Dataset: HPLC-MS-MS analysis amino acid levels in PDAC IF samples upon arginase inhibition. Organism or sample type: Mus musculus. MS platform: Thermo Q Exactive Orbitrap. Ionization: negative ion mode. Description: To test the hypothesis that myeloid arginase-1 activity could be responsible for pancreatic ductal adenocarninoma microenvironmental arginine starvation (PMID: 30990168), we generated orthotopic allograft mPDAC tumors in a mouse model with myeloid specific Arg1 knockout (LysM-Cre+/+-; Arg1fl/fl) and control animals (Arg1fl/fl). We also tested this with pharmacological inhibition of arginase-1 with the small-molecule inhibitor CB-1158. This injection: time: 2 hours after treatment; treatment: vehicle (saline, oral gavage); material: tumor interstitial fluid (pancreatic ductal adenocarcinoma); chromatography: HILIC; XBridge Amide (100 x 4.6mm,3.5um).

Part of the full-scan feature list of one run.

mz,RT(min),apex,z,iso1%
169.0872,3.69,5.0e4,-,-
105.9604,3.69,4.9e4,-,-
213.1863,3.72,5.3e5,1,13
157.9010,3.72,4.8e5,-,-
149.9946,3.72,3.6e5,-,-
430.0140,3.72,3.2e5,-,-
91.0303,3.72,2.9e5,-,-
431.0516,3.72,2.4e5,-,-
417.2043,3.72,1.9e5,-,-
239.1291,3.72,1.7e5,-,-
164.0719,3.72,1.6e5,-,-
344.1543,3.72,1.5e5,1,29
155.0715,3.72,1.3e5,-,-
401.2305,3.72,1.2e5,-,-
325.2745,3.72,1.0e5,-,-
121.9997,3.72,9.2e4,-,-
283.2283,3.72,8.3e4,-,-
233.1548,3.72,7.9e4,-,-
170.0283,3.72,7.5e4,-,-
285.1712,3.72,7.0e4,-,-
133.0063,3.72,4.4e4,-,-
317.2129,3.74,5.4e5,1,26
307.2280,3.74,2.2e5,1,28
128.0531,3.74,9.6e4,-,-
277.1443,3.74,9.2e4,-,-
267.0902,3.74,8.6e4,-,-
248.0801,3.74,6.7e4,-,-
219.1061,3.74,6.6e4,-,-
447.3484,3.74,4.5e4,-,-
151.0402,3.76,5.9e5,-,-
221.1549,3.76,4.3e5,1,16
405.2288,3.76,2.8e5,-,-
211.1705,3.76,2.5e5,-,-
293.1792,3.76,1.2e5,-,-
427.2727,3.76,7.2e4,-,-
99.0451,3.76,6.8e4,-,-
113.0609,3.76,6.3e4,-,-
136.0166,3.76,5.4e4,-,-
165.0558,3.76,5.0e4,-,-
288.1454,3.76,3.9e4,-,-
